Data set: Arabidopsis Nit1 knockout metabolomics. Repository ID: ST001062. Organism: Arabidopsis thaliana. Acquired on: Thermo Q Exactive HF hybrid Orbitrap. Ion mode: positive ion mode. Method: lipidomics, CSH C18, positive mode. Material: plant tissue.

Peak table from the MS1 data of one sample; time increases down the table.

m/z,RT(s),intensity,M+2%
209.154,170,5.8e5,-
1148.660,170,5.4e5,-
567.421,172,1.7e6,9
131.163,172,7.4e5,-
565.405,172,7.2e5,-
1060.348,172,5.1e5,-
379.282,172,4.9e6,3
842.450,172,5.0e5,-
776.509,173,1.7e6,27
374.327,173,9.6e5,-
799.462,173,8.9e5,-
150.354,173,8.1e5,-
357.300,173,7.1e5,-
150.357,173,5.0e5,-
780.527,173,2.7e6,16
824.546,173,1.8e6,13
636.425,173,1.4e6,9
803.488,173,7.2e5,-
583.437,174,2.9e6,9
745.490,174,1.9e6,12
624.412,174,9.7e5,-
646.485,175,6.8e5,-
801.478,175,4.3e6,-
796.522,175,3.1e6,-
829.508,175,6.8e5,-
808.558,175,6.8e5,-
802.524,176,2.2e6,11
760.477,176,6.8e5,-
163.133,176,1.4e6,-
757.467,177,1.2e6,-
850.522,177,2.6e6,15
794.535,177,1.7e6,-
326.306,177,1.2e6,-
734.462,177,1.0e6,-
518.369,177,9.2e5,-
830.511,177,4.9e5,-
778.511,178,3.4e6,-
283.263,178,2.1e6,-
150.354,178,9.1e5,-
599.433,178,7.7e5,-
806.542,178,7.0e5,-
150.357,178,5.8e5,-
300.290,178,4.9e5,-
181.122,178,9.9e5,-
431.385,179,5.3e6,4
244.191,179,5.0e6,-
226.180,179,3.5e6,-
600.417,179,2.8e6,-
270.243,179,2.7e6,-
131.163,179,7.7e5,-
473.432,179,6.8e5,-
581.421,179,6.6e5,-
491.352,179,5.9e5,-
208.170,179,5.8e5,-
430.364,179,5.4e5,-
193.159,179,5.0e5,-
209.154,179,4.9e5,-
408.309,179,2.7e6,-
745.489,179,9.3e5,-
270.280,179,9.0e5,-
393.279,179,6.6e5,-
584.441,179,8.5e5,-
761.484,179,7.8e5,-
827.493,179,5.0e5,-
310.311,179,5.0e5,-
345.300,180,4.8e6,-
1154.005,180,4.7e6,-
975.566,180,1.9e6,24
810.531,180,1.6e6,-
986.606,180,1.4e6,18
327.290,180,1.2e6,-
611.468,180,8.8e5,-
970.611,180,8.1e5,30
435.270,180,7.2e5,-
1161.331,180,6.7e5,-
362.327,180,3.7e6,-
801.478,180,3.7e6,-
796.521,180,2.9e6,14
991.562,180,1.3e6,21
711.576,180,9.7e5,-
792.519,181,7.8e5,-
284.295,181,7.7e5,-
696.527,181,5.5e5,-
829.508,181,1.6e6,19
550.360,181,6.3e5,-
544.364,181,5.9e5,-
815.493,182,2.6e6,13
830.457,182,1.5e6,-
131.163,182,8.5e5,-
598.490,182,5.0e5,-
973.551,182,2.3e6,-
736.477,182,6.3e5,-
827.493,183,6.8e5,-
968.596,183,6.6e5,-
554.463,183,6.0e5,-
584.441,183,6.1e5,-
748.476,183,5.1e5,-
1059.846,184,1.2e6,-
427.781,184,1.2e6,-
510.437,184,6.3e5,-
1059.595,184,6.0e5,-
796.551,184,1.2e6,-
918.662,184,9.4e5,-
150.354,184,6.6e5,-
491.353,184,5.5e5,-
181.122,184,1.1e6,-
467.280,184,5.7e5,-
1084.231,185,9.2e5,-
466.411,185,8.4e5,-
768.518,185,6.5e5,-
1091.555,185,5.5e5,-
1092.249,185,5.2e5,-
818.534,185,5.0e5,-
780.527,185,3.5e6,-
1060.097,185,1.6e6,-
1082.573,185,1.1e6,-
854.556,185,8.2e5,17
607.293,185,5.7e5,-
450.380,186,1.6e6,-
422.385,186,5.0e5,-
455.335,186,4.6e6,5
599.410,186,1.9e6,-
415.342,186,6.6e5,-
478.411,186,6.2e5,-
379.264,187,2.4e6,-
363.269,187,9.9e5,-
741.471,187,6.4e5,-
815.493,188,7.6e5,-
1060.347,188,1.6e6,-
440.789,188,1.4e6,-
757.466,188,9.8e5,-
1060.599,188,8.9e5,-
846.566,188,6.6e5,-
281.165,188,5.7e5,-
489.281,188,1.9e6,-
441.394,188,8.4e5,-
567.421,189,3.5e6,6
820.550,189,2.4e6,-
479.252,189,1.9e6,33
754.467,189,1.7e6,-
627.463,189,1.5e6,-
770.533,189,9.9e5,-
789.514,189,8.1e5,-
483.263,189,6.5e5,-
788.544,189,6.3e5,-
387.280,189,5.0e5,-
806.543,189,4.0e6,-
609.452,189,8.1e5,-
761.485,189,7.5e5,-
826.561,190,5.5e6,15
819.597,190,4.1e6,14
437.267,190,3.9e6,-
599.433,190,1.1e6,-
485.361,190,9.2e5,-
581.421,190,8.7e5,-
422.284,190,6.5e5,-
1148.673,190,1.7e6,-
826.521,191,1.2e6,18
844.497,191,7.6e5,-
420.791,191,7.5e5,-
849.455,191,6.7e5,-
206.090,191,6.3e5,-
567.442,191,5.8e5,-
852.577,192,1.6e6,16
359.316,192,1.3e6,-
803.493,192,1.0e6,-
838.562,192,6.1e5,-
341.306,192,5.9e5,-
600.417,192,4.3e6,-
822.566,192,3.0e6,13
918.662,192,2.8e6,-
599.411,192,2.1e6,-
523.361,192,1.6e6,-
428.789,192,1.2e6,-
150.354,192,1.1e6,-
518.406,192,9.4e5,-
156.113,192,8.8e5,-
491.352,192,7.5e5,-
150.357,192,7.5e5,-
855.431,192,6.5e5,-
150.604,192,5.2e5,-
796.550,193,5.6e6,11
794.535,193,4.0e6,-
828.494,193,3.7e6,-
833.449,193,1.0e6,-
784.513,193,6.8e5,-
782.537,193,6.2e5,-
780.527,193,3.1e6,-
310.311,193,2.6e6,-
666.472,193,2.4e6,-
722.477,193,1.2e6,-
688.454,193,6.7e5,-
973.550,193,5.7e5,-
830.555,194,2.4e6,-
436.343,194,2.0e6,-
301.141,194,1.9e6,-
813.549,194,1.3e6,-
413.267,194,1.1e6,-
818.531,194,5.9e5,-
806.457,194,1.2e6,-
821.554,194,1.2e6,-
565.405,194,8.3e5,-
975.566,194,8.1e5,-
922.579,194,5.4e5,-
181.122,195,2.2e6,-
410.778,195,1.5e6,-
441.797,195,1.3e6,-
214.078,195,1.2e6,-
214.080,195,1.2e6,-
433.799,195,9.1e5,-
190.620,195,8.0e5,-
783.467,195,2.7e6,-
527.337,195,1.1e6,-
820.448,195,7.6e5,-
1077.579,195,6.6e5,-
1077.913,195,5.9e5,-
812.545,195,3.6e6,-
1071.570,195,2.7e6,-
848.581,195,2.6e6,-
829.510,195,2.3e6,15
778.509,195,1.1e6,-
810.528,195,8.9e5,-
140.068,195,6.0e5,-
600.418,196,5.1e6,-
773.521,196,3.9e6,12
489.313,196,2.0e6,-
795.538,196,1.9e6,-
755.508,196,7.9e5,-
822.526,196,6.5e5,-
723.632,196,5.5e5,-
571.473,196,5.5e5,-
298.311,196,5.1e5,-
397.272,196,5.3e6,-
285.279,196,1.6e6,-
557.444,196,1.5e6,-
660.461,196,9.9e5,-
736.598,196,7.9e5,-
404.373,196,6.8e5,-
249.258,196,6.8e5,-
754.502,196,5.1e5,-
780.526,197,5.1e6,-
682.467,197,2.0e6,-
970.611,197,8.0e5,24
365.324,197,7.4e5,-
776.508,197,1.5e6,-
589.411,197,1.2e6,-
757.466,197,1.1e6,-
772.513,197,6.0e5,-
141.001,198,3.6e6,-
232.120,198,1.4e6,-
214.102,198,1.2e6,-
236.074,198,9.2e5,-
219.048,198,6.7e5,-
420.290,198,5.7e5,-
284.295,198,5.3e5,-
788.508,198,5.3e6,19
736.493,198,3.2e6,-
782.538,198,1.2e6,-
744.519,198,9.7e5,-
412.776,198,7.5e5,-
828.576,198,7.1e5,-
790.559,198,7.0e5,-
335.259,198,6.3e5,-
205.086,198,5.4e6,-
806.537,198,5.2e6,-
798.567,198,5.0e6,15
567.421,198,4.7e6,9
856.572,198,3.7e6,14
787.498,198,3.6e6,-
262.253,198,1.7e6,-
758.472,198,1.2e6,-
627.463,198,1.2e6,13
449.286,198,1.0e6,-
770.535,198,9.0e5,-
609.452,198,8.2e5,-
427.781,198,6.8e5,-
336.326,198,6.4e5,-
804.542,198,6.1e5,-
783.467,199,9.1e5,-
419.295,199,6.1e5,-
568.381,199,5.8e5,-
441.797,200,1.6e6,-
433.800,200,5.2e5,-
131.163,200,1.0e6,-
628.196,201,1.6e6,46
882.587,201,1.3e6,17
730.467,201,1.3e6,-
815.527,201,9.6e5,-
325.221,201,8.3e5,-
843.524,201,6.2e5,21
788.544,201,5.4e5,-
301.141,201,3.7e6,3
826.524,201,7.3e5,-
413.342,202,7.1e5,-
163.133,202,1.5e6,-
312.327,202,1.3e6,-
1007.557,202,9.8e5,17
131.163,202,9.5e5,-
401.342,202,8.6e5,-
1002.602,202,6.6e5,19
813.516,202,3.1e6,-
785.483,202,2.0e6,-
242.121,203,6.2e5,-
324.217,203,4.1e6,-
420.774,203,8.1e5,-
686.477,203,5.1e5,-
854.593,204,2.3e6,15
427.799,204,5.4e5,-
703.509,204,5.2e5,-
652.480,204,5.1e5,-
798.565,204,2.4e6,13
840.541,204,1.6e6,14
765.457,204,1.2e6,15
681.495,204,7.5e5,-
760.501,204,6.2e5,-
828.576,204,5.5e5,-
814.561,205,2.1e6,11
366.264,205,1.0e6,-
776.509,205,7.7e5,-
826.524,205,6.1e5,-
830.511,205,1.5e6,-
846.514,205,1.1e6,-
659.483,205,7.8e5,-
569.458,205,7.6e5,-
851.471,205,7.4e5,-
772.550,206,3.5e6,-
637.469,206,7.9e5,-
924.596,206,6.3e5,-
678.494,206,6.0e5,-
816.533,206,5.3e5,-
434.807,206,7.4e5,-
784.558,206,5.4e6,-
587.468,206,2.4e6,-
442.805,206,2.0e6,-
605.479,206,1.3e6,-
145.101,206,1.3e6,-
141.070,206,9.9e5,-
615.457,206,9.6e5,-
411.305,206,9.6e5,-
767.531,206,9.1e5,-
133.101,206,8.1e5,-
349.253,206,7.1e5,-
169.101,206,6.1e5,-
143.086,206,5.9e5,-
165.070,206,5.4e5,-
129.070,206,5.3e5,-
850.597,207,5.2e6,9
822.566,207,5.1e6,18
307.242,207,4.7e6,-
137.857,207,4.6e6,-
549.411,207,4.3e6,-
345.258,207,3.9e6,-
167.034,207,3.5e6,-
429.316,207,3.2e6,-
492.405,207,2.9e6,-
138.104,207,2.8e6,-
788.545,207,2.5e6,18
175.148,207,2.3e6,-
627.478,207,2.2e6,-
138.108,207,2.1e6,-
1119.854,207,2.0e6,-
209.081,207,2.0e6,-
121.029,207,1.8e6,-
471.363,207,1.7e6,-
191.071,207,1.5e6,-
411.787,207,1.5e6,-
261.149,207,1.5e6,-
333.258,207,1.4e6,-
128.062,207,1.2e6,-
730.467,207,1.2e6,-
321.258,207,1.2e6,-
135.117,207,1.1e6,-
193.159,207,1.0e6,-
267.211,207,9.6e5,-
464.374,207,8.7e5,-
219.175,207,7.3e5,-
157.101,207,6.8e5,-
285.222,207,6.7e5,-
201.164,207,6.7e5,-
495.362,207,6.4e5,-
138.355,207,6.2e5,-
595.415,207,6.0e5,-
875.632,207,2.0e6,-
803.544,207,1.0e6,-
953.582,207,7.8e5,-
591.418,208,3.8e6,-
794.536,208,1.0e6,-
435.322,208,7.8e5,-
200.074,208,7.3e5,-
811.498,208,3.8e6,-
770.534,208,1.8e6,-
812.546,208,1.5e6,-
787.498,208,1.3e6,-
831.527,208,8.8e5,-
951.567,208,7.7e5,-
799.500,208,7.2e5,-
571.932,208,6.7e5,-
458.421,209,5.5e6,-
259.191,209,3.3e6,-
813.512,209,2.8e6,-
